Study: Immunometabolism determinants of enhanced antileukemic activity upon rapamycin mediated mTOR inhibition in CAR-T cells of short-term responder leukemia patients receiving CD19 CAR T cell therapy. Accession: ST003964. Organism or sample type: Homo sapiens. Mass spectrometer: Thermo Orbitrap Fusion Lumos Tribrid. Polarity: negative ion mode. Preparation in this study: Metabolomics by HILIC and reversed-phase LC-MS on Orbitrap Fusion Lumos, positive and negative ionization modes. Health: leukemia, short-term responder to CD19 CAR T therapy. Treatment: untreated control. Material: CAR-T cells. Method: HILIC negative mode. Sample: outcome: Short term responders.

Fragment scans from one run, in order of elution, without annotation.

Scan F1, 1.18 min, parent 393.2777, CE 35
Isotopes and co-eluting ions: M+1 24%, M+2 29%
strong (>30%): 59.014 61.988 78.959 96.960 99.897 171.987 203.037 255.233 257.154 389.205

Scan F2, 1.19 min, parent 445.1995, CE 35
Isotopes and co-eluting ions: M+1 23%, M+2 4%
strong (>30%): 59.014
medium (5-30%): 60.017 78.959 149.000 356.171 386.181
weak (<5%): 225.007 239.983 355.167

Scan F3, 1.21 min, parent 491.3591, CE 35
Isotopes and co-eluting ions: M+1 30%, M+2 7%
strong (>30%): 59.014
medium (5-30%): 283.264
weak (<5%): 284.267

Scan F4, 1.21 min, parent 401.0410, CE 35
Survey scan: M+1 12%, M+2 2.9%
strong (>30%): 59.014
weak (<5%): 401.040

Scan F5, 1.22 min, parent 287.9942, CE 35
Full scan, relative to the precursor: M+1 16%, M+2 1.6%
strong (>30%): 59.014
weak (<5%): 143.952 203.973 227.973

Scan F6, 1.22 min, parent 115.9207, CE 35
strong (>30%): 99.926 115.920
weak (<5%): 41.998 59.014 83.931

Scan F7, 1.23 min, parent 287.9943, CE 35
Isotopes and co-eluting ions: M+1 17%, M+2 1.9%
strong (>30%): 59.014
medium (5-30%): 60.017
weak (<5%): 144.952 204.973

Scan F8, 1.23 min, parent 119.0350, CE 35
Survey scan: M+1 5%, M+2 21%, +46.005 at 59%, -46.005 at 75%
strong (>30%): 59.014

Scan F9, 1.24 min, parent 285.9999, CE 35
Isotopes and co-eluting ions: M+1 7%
strong (>30%): 59.014
weak (<5%): 141.957 201.978 225.978

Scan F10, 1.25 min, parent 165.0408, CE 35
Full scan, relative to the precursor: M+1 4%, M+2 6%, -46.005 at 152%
strong (>30%): 74.990 93.001 149.009
medium (5-30%): 91.022 121.029 165.040
weak (<5%): 41.998 59.967 73.011 93.034

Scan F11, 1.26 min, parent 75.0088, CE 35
strong (>30%): 75.008
medium (5-30%): 50.727 50.728 59.967
weak (<5%): 43.454 44.351 62.782 71.895

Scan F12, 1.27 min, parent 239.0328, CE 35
strong (>30%): 59.014 74.990 91.022 223.028
medium (5-30%): 93.001 149.009
weak (<5%): 195.139

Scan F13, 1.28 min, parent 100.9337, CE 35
strong (>30%): 41.998
medium (5-30%): 59.014

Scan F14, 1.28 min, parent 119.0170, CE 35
strong (>30%): 59.014

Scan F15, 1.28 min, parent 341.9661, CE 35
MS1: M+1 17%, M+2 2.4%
strong (>30%): 68.995 112.985

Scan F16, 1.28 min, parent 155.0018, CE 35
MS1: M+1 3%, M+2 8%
strong (>30%): 59.014

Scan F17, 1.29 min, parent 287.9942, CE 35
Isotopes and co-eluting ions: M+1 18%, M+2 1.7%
strong (>30%): 59.014
medium (5-30%): 60.017 61.018
weak (<5%): 61.988

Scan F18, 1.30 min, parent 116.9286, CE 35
strong (>30%): 99.925 116.928
medium (5-30%): 100.926
weak (<5%): 59.014

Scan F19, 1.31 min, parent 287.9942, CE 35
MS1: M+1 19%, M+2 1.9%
strong (>30%): 59.014
weak (<5%): 143.952 203.973 227.973

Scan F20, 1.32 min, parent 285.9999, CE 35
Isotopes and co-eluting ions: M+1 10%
strong (>30%): 59.014
weak (<5%): 141.957 201.978

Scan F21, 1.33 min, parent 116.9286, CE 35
strong (>30%): 100.926
medium (5-30%): 59.014 101.924

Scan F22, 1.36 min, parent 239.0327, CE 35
strong (>30%): 59.014 74.990 91.022 223.028
medium (5-30%): 93.001 149.009
weak (<5%): 80.965 195.139 206.997

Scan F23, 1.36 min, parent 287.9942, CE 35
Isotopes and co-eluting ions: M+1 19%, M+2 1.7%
strong (>30%): 59.014
medium (5-30%): 60.017
weak (<5%): 144.952 204.973

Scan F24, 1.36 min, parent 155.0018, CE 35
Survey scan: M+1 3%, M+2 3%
strong (>30%): 59.014

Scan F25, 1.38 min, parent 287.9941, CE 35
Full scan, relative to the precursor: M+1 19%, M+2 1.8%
strong (>30%): 59.014
medium (5-30%): 60.017 61.018
weak (<5%): 61.988 145.950

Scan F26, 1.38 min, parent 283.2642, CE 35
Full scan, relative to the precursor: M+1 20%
strong (>30%): 283.263
weak (<5%): 59.014

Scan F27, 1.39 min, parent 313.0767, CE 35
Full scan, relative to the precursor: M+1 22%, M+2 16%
strong (>30%): 91.022
medium (5-30%): 74.990 93.001
weak (<5%): 185.007

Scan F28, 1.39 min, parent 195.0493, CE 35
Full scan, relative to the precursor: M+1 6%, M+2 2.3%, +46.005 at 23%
strong (>30%): 41.998 59.014 79.957 113.021
medium (5-30%): 68.996 88.048 89.021 96.960 103.038 133.048

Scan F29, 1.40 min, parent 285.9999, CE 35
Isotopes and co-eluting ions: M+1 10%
strong (>30%): 59.014
weak (<5%): 141.957 201.978 225.978

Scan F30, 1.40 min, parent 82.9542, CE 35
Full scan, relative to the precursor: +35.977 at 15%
strong (>30%): 82.954
medium (5-30%): 41.014 41.998 66.959
weak (<5%): 40.006 40.019 50.964 53.041 61.970 68.001

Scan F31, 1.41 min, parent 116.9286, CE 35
strong (>30%): 99.925 116.928

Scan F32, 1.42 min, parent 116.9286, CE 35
strong (>30%): 100.926
medium (5-30%): 59.014

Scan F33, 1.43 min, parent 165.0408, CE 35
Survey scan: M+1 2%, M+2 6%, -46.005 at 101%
strong (>30%): 74.990 93.001 149.009
medium (5-30%): 79.957 88.067 91.022 92.027 93.034 121.029 165.040

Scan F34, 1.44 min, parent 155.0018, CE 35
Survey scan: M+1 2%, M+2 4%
strong (>30%): 59.014

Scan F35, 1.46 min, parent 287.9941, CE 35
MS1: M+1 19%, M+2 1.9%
strong (>30%): 59.014
weak (<5%): 143.952 203.973 227.973

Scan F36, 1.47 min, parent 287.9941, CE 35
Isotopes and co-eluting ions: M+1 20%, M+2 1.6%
strong (>30%): 59.014
medium (5-30%): 60.017
weak (<5%): 144.952 204.973

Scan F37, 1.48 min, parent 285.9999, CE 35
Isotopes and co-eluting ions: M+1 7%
strong (>30%): 59.014
weak (<5%): 141.957 201.978

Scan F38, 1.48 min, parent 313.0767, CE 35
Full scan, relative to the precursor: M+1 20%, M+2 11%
strong (>30%): 91.022
medium (5-30%): 74.991 93.001
weak (<5%): 59.014 185.008

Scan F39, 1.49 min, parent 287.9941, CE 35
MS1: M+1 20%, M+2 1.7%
strong (>30%): 59.014
medium (5-30%): 60.017 61.018
weak (<5%): 61.988

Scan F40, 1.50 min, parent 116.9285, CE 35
strong (>30%): 99.926 116.928

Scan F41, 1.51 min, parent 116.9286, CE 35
strong (>30%): 100.926
medium (5-30%): 59.014

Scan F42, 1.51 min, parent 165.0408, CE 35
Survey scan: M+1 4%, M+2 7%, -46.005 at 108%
strong (>30%): 74.991 93.001 149.009
medium (5-30%): 79.957 91.022 92.027 121.029 165.040
weak (<5%): 59.967 93.034

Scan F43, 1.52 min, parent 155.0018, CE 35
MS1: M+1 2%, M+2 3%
strong (>30%): 59.014

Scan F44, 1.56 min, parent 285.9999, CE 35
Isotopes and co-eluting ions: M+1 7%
strong (>30%): 59.014
weak (<5%): 141.957 201.978

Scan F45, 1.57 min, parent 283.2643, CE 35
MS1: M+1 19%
strong (>30%): 283.263
weak (<5%): 59.013

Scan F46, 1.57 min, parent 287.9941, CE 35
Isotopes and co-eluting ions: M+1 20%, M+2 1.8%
strong (>30%): 59.014
weak (<5%): 143.952 203.973 227.973

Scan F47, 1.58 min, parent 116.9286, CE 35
strong (>30%): 99.925 116.928

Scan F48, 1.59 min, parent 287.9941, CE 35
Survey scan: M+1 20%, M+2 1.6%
strong (>30%): 59.014
medium (5-30%): 60.017
weak (<5%): 144.952 204.973

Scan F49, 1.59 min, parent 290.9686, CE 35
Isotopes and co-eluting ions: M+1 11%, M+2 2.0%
strong (>30%): 61.988
medium (5-30%): 59.014
weak (<5%): 60.017 79.957 142.944

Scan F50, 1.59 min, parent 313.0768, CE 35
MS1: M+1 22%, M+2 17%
strong (>30%): 91.022
medium (5-30%): 74.991 93.001
weak (<5%): 59.014 59.967 185.007

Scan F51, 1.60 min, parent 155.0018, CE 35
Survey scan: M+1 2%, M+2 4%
strong (>30%): 59.014

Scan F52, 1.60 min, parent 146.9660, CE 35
strong (>30%): 61.988

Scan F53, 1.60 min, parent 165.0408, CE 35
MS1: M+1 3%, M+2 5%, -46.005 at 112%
strong (>30%): 74.991 93.001 149.009
medium (5-30%): 59.967 61.988 91.022 92.026 93.034 121.029 165.040

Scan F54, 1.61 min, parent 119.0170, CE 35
strong (>30%): 59.014

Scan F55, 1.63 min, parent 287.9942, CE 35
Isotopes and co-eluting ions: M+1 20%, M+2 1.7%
strong (>30%): 59.014
medium (5-30%): 60.017 61.018 61.988
weak (<5%): 145.950

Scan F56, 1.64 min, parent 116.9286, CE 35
strong (>30%): 100.926
medium (5-30%): 59.014

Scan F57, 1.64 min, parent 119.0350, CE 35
strong (>30%): 59.014

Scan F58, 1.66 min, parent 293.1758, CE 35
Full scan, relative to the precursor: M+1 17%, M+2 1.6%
strong (>30%): 136.089 193.159 220.146 221.154 236.105
medium (5-30%): 61.988 71.014 96.960 192.115 249.186

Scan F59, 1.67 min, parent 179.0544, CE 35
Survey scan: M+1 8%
strong (>30%): 59.014
medium (5-30%): 92.026
weak (<5%): 61.988 93.034 117.054

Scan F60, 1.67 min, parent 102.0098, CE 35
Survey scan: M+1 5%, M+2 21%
strong (>30%): 41.998
medium (5-30%): 59.014

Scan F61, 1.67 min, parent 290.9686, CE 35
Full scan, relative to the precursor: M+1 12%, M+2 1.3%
strong (>30%): 61.988
medium (5-30%): 59.014
weak (<5%): 79.957 142.944

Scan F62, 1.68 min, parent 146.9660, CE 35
strong (>30%): 61.988

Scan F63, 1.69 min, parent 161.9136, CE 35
strong (>30%): 115.920
medium (5-30%): 61.988 99.925
weak (<5%): 161.913

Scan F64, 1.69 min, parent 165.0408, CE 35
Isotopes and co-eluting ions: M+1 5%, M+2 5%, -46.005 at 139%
strong (>30%): 74.991 93.001 149.009
medium (5-30%): 61.988 86.051 88.067 91.022 92.027 121.029 165.040

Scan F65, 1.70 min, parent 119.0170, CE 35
strong (>30%): 59.014

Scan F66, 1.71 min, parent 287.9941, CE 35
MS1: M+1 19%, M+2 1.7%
strong (>30%): 59.014
weak (<5%): 143.952 203.973 227.973

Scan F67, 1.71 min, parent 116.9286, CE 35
strong (>30%): 99.926 116.928

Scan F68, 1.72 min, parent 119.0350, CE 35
strong (>30%): 59.014

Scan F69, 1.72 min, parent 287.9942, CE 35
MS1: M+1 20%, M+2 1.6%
strong (>30%): 59.014
medium (5-30%): 60.017
weak (<5%): 61.988 144.952 204.974

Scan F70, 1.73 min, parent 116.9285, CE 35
strong (>30%): 100.926
medium (5-30%): 59.014

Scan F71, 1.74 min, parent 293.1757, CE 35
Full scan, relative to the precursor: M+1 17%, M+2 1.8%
strong (>30%): 61.988 136.089 193.159 220.146 221.154 236.105
medium (5-30%): 71.014 96.960 192.115 293.176

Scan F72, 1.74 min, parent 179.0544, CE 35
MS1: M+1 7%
strong (>30%): 59.014
medium (5-30%): 92.026
weak (<5%): 61.988 117.054 135.045

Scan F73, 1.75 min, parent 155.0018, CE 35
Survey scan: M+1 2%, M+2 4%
strong (>30%): 59.014

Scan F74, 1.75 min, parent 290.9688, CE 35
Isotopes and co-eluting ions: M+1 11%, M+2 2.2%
strong (>30%): 61.988
medium (5-30%): 59.014
weak (<5%): 79.957 142.944

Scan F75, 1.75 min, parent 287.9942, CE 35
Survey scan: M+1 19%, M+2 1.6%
strong (>30%): 59.014
medium (5-30%): 60.017 61.018 61.988

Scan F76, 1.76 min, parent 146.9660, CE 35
strong (>30%): 61.988

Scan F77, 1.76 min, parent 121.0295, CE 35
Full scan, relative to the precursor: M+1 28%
strong (>30%): 59.014 61.018
medium (5-30%): 60.017 77.054 121.029
weak (<5%): 92.026

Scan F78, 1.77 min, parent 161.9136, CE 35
strong (>30%): 115.920
medium (5-30%): 61.988 99.926
weak (<5%): 41.998 161.913

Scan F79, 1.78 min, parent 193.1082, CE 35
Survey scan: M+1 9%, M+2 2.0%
strong (>30%): 59.014

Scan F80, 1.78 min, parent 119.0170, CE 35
strong (>30%): 59.014

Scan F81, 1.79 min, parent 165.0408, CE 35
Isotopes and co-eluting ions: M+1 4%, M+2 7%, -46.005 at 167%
strong (>30%): 74.991 88.067 91.022 93.001 149.009
medium (5-30%): 61.988 86.051 92.026 121.029 165.040

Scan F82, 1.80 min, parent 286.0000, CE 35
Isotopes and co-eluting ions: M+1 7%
strong (>30%): 59.014
weak (<5%): 141.957 201.978

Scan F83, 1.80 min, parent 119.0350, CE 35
strong (>30%): 59.014

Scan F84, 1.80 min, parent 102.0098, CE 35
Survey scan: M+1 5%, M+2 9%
strong (>30%): 41.998
medium (5-30%): 59.014

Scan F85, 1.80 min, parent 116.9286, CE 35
strong (>30%): 99.926 116.928

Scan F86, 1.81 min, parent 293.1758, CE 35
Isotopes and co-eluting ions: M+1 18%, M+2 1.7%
strong (>30%): 136.089 193.159 220.146 221.154 236.105
medium (5-30%): 61.988 71.014 96.960 192.115 249.185

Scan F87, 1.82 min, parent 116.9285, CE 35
strong (>30%): 100.926
medium (5-30%): 59.014

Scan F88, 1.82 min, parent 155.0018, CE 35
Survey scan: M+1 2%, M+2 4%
strong (>30%): 59.014

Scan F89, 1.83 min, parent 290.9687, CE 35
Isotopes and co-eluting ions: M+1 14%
strong (>30%): 61.988
medium (5-30%): 59.014
weak (<5%): 60.017 61.018 79.957 142.944

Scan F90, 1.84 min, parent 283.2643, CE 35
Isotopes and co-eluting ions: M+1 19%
strong (>30%): 283.264
weak (<5%): 59.014

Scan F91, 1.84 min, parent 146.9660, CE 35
strong (>30%): 61.988

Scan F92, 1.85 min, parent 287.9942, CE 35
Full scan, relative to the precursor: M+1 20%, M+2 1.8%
strong (>30%): 59.014
medium (5-30%): 60.017
weak (<5%): 144.952

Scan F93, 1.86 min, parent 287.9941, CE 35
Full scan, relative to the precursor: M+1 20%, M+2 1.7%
strong (>30%): 59.014
medium (5-30%): 60.017 61.018 61.988
weak (<5%): 145.950

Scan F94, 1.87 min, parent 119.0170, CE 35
strong (>30%): 59.014

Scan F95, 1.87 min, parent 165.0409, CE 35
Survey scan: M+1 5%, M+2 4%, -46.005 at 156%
strong (>30%): 74.990 91.022 93.001 149.009
medium (5-30%): 59.967 92.026 93.034 121.029 165.040
weak (<5%): 88.067

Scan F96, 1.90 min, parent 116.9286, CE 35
strong (>30%): 99.925 116.928

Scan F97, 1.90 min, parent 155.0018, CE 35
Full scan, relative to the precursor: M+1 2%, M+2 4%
strong (>30%): 59.014

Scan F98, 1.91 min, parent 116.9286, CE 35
strong (>30%): 100.926
medium (5-30%): 59.014

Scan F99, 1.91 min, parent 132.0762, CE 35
strong (>30%): 55.029 85.067 87.083
medium (5-30%): 99.926 114.065 132.076
weak (<5%): 41.998 42.026 65.998 101.934

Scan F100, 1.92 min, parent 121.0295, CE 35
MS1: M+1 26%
strong (>30%): 59.014 61.018
medium (5-30%): 60.017 77.054 121.029
weak (<5%): 78.967 92.026

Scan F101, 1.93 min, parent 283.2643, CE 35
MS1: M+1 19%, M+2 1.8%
strong (>30%): 283.263
weak (<5%): 59.014

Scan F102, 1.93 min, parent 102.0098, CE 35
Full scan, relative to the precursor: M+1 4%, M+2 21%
strong (>30%): 41.998
medium (5-30%): 59.014

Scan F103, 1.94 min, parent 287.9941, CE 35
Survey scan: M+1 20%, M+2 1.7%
strong (>30%): 59.014
medium (5-30%): 60.017
weak (<5%): 144.952 204.973

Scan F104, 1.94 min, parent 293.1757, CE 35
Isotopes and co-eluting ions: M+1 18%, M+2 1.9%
strong (>30%): 136.089 193.159 220.146 221.154 236.105
medium (5-30%): 71.014 96.960 192.115 249.186 293.176

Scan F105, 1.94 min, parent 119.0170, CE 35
strong (>30%): 59.014

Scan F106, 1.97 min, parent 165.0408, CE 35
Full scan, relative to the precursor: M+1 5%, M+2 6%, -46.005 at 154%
strong (>30%): 74.991 91.022 93.001 149.009
medium (5-30%): 59.967 92.026 93.034 121.029 165.040
weak (<5%): 41.998

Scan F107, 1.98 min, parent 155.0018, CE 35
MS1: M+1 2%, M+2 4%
strong (>30%): 59.014

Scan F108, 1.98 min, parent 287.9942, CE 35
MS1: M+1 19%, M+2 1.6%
strong (>30%): 59.014
medium (5-30%): 60.017 61.018 61.988
weak (<5%): 145.950

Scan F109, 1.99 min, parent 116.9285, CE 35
strong (>30%): 99.925 116.928

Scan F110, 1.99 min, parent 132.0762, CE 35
strong (>30%): 55.029 85.067 87.083
medium (5-30%): 114.065 132.076
weak (<5%): 42.026

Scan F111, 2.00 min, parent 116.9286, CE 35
strong (>30%): 100.926
medium (5-30%): 59.014

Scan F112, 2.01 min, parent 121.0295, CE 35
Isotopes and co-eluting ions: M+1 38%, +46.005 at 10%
strong (>30%): 59.014 61.018
medium (5-30%): 60.017 77.054 121.029
weak (<5%): 92.026

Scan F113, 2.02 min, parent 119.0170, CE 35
strong (>30%): 59.014

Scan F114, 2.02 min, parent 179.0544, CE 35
strong (>30%): 59.014
weak (<5%): 92.026

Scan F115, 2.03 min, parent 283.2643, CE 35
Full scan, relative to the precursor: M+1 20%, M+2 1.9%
strong (>30%): 283.263
weak (<5%): 59.014

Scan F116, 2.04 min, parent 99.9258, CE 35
strong (>30%): 59.014

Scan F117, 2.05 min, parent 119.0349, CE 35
strong (>30%): 59.014

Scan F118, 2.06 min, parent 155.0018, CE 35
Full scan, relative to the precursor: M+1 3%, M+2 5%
strong (>30%): 59.014
